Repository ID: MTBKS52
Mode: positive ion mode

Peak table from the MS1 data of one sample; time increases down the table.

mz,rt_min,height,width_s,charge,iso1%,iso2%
530.440,15.48,1.2e1,4,-,-,-
624.599,15.49,3.7e1,9,-,-,-
660.603,15.49,3.5e1,8,-,-,-
241.880,15.49,3.1e1,8,-,-,-
556.554,15.49,2.2e1,8,-,-,-
572.491,15.49,2.1e1,4,-,-,-
468.435,15.49,1.4e1,4,-,-,-
215.120,15.49,1.1e1,3,-,-,-
484.456,15.50,2.5e1,7,-,-,-
509.466,15.50,2.4e1,8,-,-,-
566.520,15.51,6.5e1,6,1,41,-
540.507,15.51,4.9e1,7,-,-,-
522.479,15.51,4.6e1,6,-,-,-
604.542,15.51,4.2e1,12,-,-,-
579.541,15.51,3.8e1,3,-,-,-
650.623,15.51,3.6e1,4,-,-,-
525.487,15.51,2.9e1,4,-,-,-
527.497,15.51,2.3e1,4,-,-,-
575.491,15.51,1.8e1,5,-,-,-
188.978,15.51,1.2e1,3,-,-,-
622.580,15.52,5.1e1,15,-,-,-
656.574,15.52,3.3e1,6,-,-,-
480.430,15.52,2.3e1,7,-,-,-
521.473,15.52,1.9e1,5,-,-,-
334.297,15.52,1.7e1,4,-,-,-
733.405,15.52,1.7e1,3,-,-,-
620.571,15.53,5.4e1,13,-,-,-
534.469,15.53,5.3e1,16,-,-,-
636.600,15.53,5.0e1,8,-,-,-
146.982,15.53,2.8e1,10,-,-,-
665.630,15.53,1.8e1,4,-,-,-
113.520,15.53,1.2e1,4,-,-,-
685.588,15.53,1.1e1,4,-,-,-
630.561,15.53,4.4e1,6,-,-,-
508.451,15.53,3.9e1,7,-,-,-
555.537,15.53,3.4e1,13,-,-,-
631.548,15.53,2.1e1,6,-,-,-
518.436,15.53,1.7e1,4,-,-,-
136.027,15.53,1.6e1,10,-,-,-
103.961,15.53,1.5e1,5,-,-,-
659.584,15.53,1.4e1,4,-,-,-
646.575,15.54,4.3e1,5,-,-,-
496.458,15.54,3.8e1,12,-,-,-
532.451,15.54,3.0e1,8,-,-,-
482.439,15.54,2.6e1,8,-,-,-
492.422,15.54,2.5e1,4,-,-,-
689.648,15.54,2.0e1,6,-,-,-
154.980,15.54,1.6e1,4,-,-,-
223.985,15.55,4.8e1,9,1,26,-
632.568,15.55,4.5e1,12,-,-,-
662.609,15.55,4.0e1,6,-,-,-
241.881,15.55,3.1e1,13,-,-,-
313.894,15.55,2.0e1,5,-,-,-
507.433,15.55,1.6e1,6,-,-,-
494.441,15.56,3.3e1,10,-,-,-
600.520,15.56,2.6e1,5,-,-,-
544.448,15.56,1.9e1,6,-,-,-
513.487,15.56,1.8e1,3,-,-,-
700.622,15.56,1.7e1,7,-,-,-
140.960,15.56,1.7e1,4,-,-,-
576.505,15.57,6.5e1,4,-,-,-
560.477,15.57,4.7e1,10,-,-,-
636.591,15.57,4.2e1,6,-,-,-
520.459,15.57,4.2e1,6,-,-,-
602.521,15.57,3.9e1,6,-,-,-
581.549,15.57,3.7e1,11,-,-,-
676.626,15.57,3.4e1,11,1,47,-
619.549,15.57,2.9e1,5,-,-,-
647.577,15.57,2.6e1,5,-,-,-
621.579,15.57,2.3e1,6,-,-,-
185.117,15.57,1.6e1,4,-,-,-
313.258,15.57,1.5e1,7,-,-,-
932.536,15.57,1.3e1,5,-,-,-
606.548,15.58,5.7e1,6,-,-,-
650.604,15.58,4.6e1,4,-,-,-
567.543,15.58,3.7e1,3,-,-,-
672.601,15.58,2.7e1,7,-,-,-
619.573,15.58,2.5e1,6,-,-,-
615.517,15.58,2.0e1,7,-,-,-
758.526,15.58,1.9e1,4,-,-,-
594.554,15.58,5.6e1,18,-,-,-
622.590,15.58,5.4e1,5,-,-,-
100.017,15.58,5.0e1,22,-,-,-
678.636,15.58,2.9e1,4,-,-,-
686.611,15.58,2.6e1,8,-,-,-
575.504,15.58,2.5e1,6,-,-,-
706.624,15.58,1.1e1,3,-,-,-
604.532,15.59,5.8e1,7,-,-,-
646.580,15.59,4.7e1,4,-,-,-
674.611,15.59,3.5e1,3,-,-,-
649.602,15.59,3.1e1,6,-,-,-
528.511,15.59,2.7e1,10,-,-,-
688.632,15.59,2.2e1,3,-,-,-
553.520,15.60,4.1e1,16,-,-,-
638.606,15.60,4.1e1,4,-,-,-
630.548,15.60,3.6e1,4,-,-,-
383.259,15.60,3.4e1,5,-,-,-
527.506,15.60,1.8e1,7,-,-,-
653.635,15.60,1.7e1,6,-,-,-
928.171,15.60,1.2e1,6,-,-,-
658.579,15.61,3.4e1,5,-,-,-
616.374,15.61,2.1e1,3,-,-,-
633.369,15.61,2.0e1,5,-,-,-
693.651,15.61,1.2e1,5,-,-,-
419.297,15.61,1.0e1,4,-,-,-
617.373,15.62,5.1e1,5,1,50,-
616.541,15.62,4.5e1,12,1,54,-
598.493,15.62,2.8e1,9,-,-,-
537.495,15.63,3.1e1,7,-,-,-
549.477,15.63,3.0e1,7,-,-,-
546.475,15.63,2.9e1,6,-,-,-
523.469,15.63,2.8e1,5,-,-,-
628.548,15.63,2.7e1,5,-,-,-
492.430,15.63,1.4e1,2,-,-,-
522.473,15.64,5.4e1,5,-,-,-
549.488,15.64,3.0e1,11,-,-,-
666.632,15.64,2.7e1,8,-,-,-
561.481,15.64,2.7e1,5,-,-,-
684.583,15.64,2.6e1,4,-,-,-
572.487,15.64,2.4e1,6,-,-,-
229.135,15.64,2.0e1,9,-,-,-
110.524,15.64,1.0e1,9,-,-,-
596.566,15.64,4.9e1,4,-,-,-
588.514,15.64,4.6e1,13,-,-,-
506.442,15.64,2.9e1,17,-,-,-
215.125,15.64,1.6e1,10,-,-,-
454.413,15.64,1.3e1,3,-,-,-
671.567,15.64,1.2e1,5,-,-,-
338.330,15.65,4.6e1,10,-,-,-
646.591,15.65,4.1e1,6,-,-,-
691.630,15.65,1.9e1,3,-,-,-
156.987,15.65,1.8e1,2,-,-,-
186.973,15.66,5.4e1,4,-,-,-
482.435,15.66,3.1e1,4,-,-,-
102.096,15.66,1.5e1,5,-,-,-
114.017,15.66,1.5e1,6,-,-,-
505.231,15.66,1.5e1,5,-,-,-
632.576,15.67,4.8e1,5,-,-,-
406.311,15.67,4.2e1,7,-,-,-
142.991,15.67,2.9e1,6,-,-,-
687.640,15.67,1.6e1,11,-,-,-
636.590,15.68,5.7e1,7,-,-,-
634.578,15.68,5.5e1,7,-,-,-
609.568,15.68,3.5e1,4,-,-,-
112.970,15.68,1.1e1,7,-,-,-
618.542,15.69,6.0e1,4,-,-,-
512.483,15.69,4.2e1,6,-,-,-
577.520,15.69,3.9e1,6,-,-,-
938.506,15.69,3.9e1,8,-,-,-
383.259,15.69,2.5e1,6,-,-,-
639.610,15.69,2.0e1,8,-,-,-
629.522,15.69,1.7e1,3,-,-,-
681.614,15.69,1.6e1,4,-,-,-
481.431,15.69,1.0e1,5,-,-,-
548.486,15.69,5.4e1,12,-,-,-
567.533,15.69,4.6e1,9,-,-,-
546.463,15.69,3.8e1,4,-,-,-
158.965,15.69,2.7e1,4,-,-,-
598.590,15.69,2.1e1,6,-,-,-
782.520,15.69,1.7e1,4,-,-,-
710.610,15.69,1.1e1,4,-,-,-
144.986,15.70,6.2e1,10,-,-,-
522.468,15.70,5.1e1,4,-,-,-
664.630,15.70,3.5e1,4,-,-,-
128.955,15.70,1.3e1,5,-,-,-
618.559,15.71,6.3e1,14,-,-,-
937.517,15.71,6.1e1,9,-,-,-
551.497,15.71,4.3e1,9,-,-,-
579.536,15.71,3.5e1,7,-,-,-
284.906,15.71,2.8e1,10,-,-,-
535.484,15.71,2.7e1,5,-,-,-
688.620,15.71,2.4e1,7,-,-,-
659.578,15.71,2.0e1,7,-,-,-
545.440,15.71,1.5e1,6,-,-,-
730.682,15.71,1.5e1,4,-,-,-
613.506,15.71,1.5e1,6,-,-,-
676.617,15.72,3.8e1,10,-,-,-
611.591,15.72,3.5e1,6,-,-,-
542.531,15.72,2.7e1,4,-,-,-
524.379,15.72,1.4e1,5,-,-,-
536.488,15.73,6.3e1,16,-,-,-
572.483,15.73,3.5e1,7,-,-,-
704.638,15.73,2.7e1,7,-,-,-
656.570,15.73,2.6e1,3,-,-,-
684.612,15.73,2.6e1,6,-,-,-
165.995,15.73,2.6e1,6,-,-,-
528.523,15.73,2.2e1,5,-,-,-
600.362,15.73,1.6e1,4,-,-,-
602.530,15.74,4.9e1,9,1,55,-
560.490,15.74,4.4e1,4,-,-,-
521.450,15.74,2.0e1,4,-,-,-
663.607,15.74,2.0e1,3,-,-,-
527.503,15.74,1.9e1,6,-,-,-
632.562,15.75,4.6e1,4,-,-,-
551.505,15.75,3.9e1,30,-,-,-
658.574,15.75,3.6e1,5,-,-,-
671.587,15.75,1.3e1,4,-,-,-
618.550,15.75,5.7e1,2,-,-,-
588.505,15.75,5.0e1,4,-,-,-
686.617,15.75,3.0e1,9,-,-,-
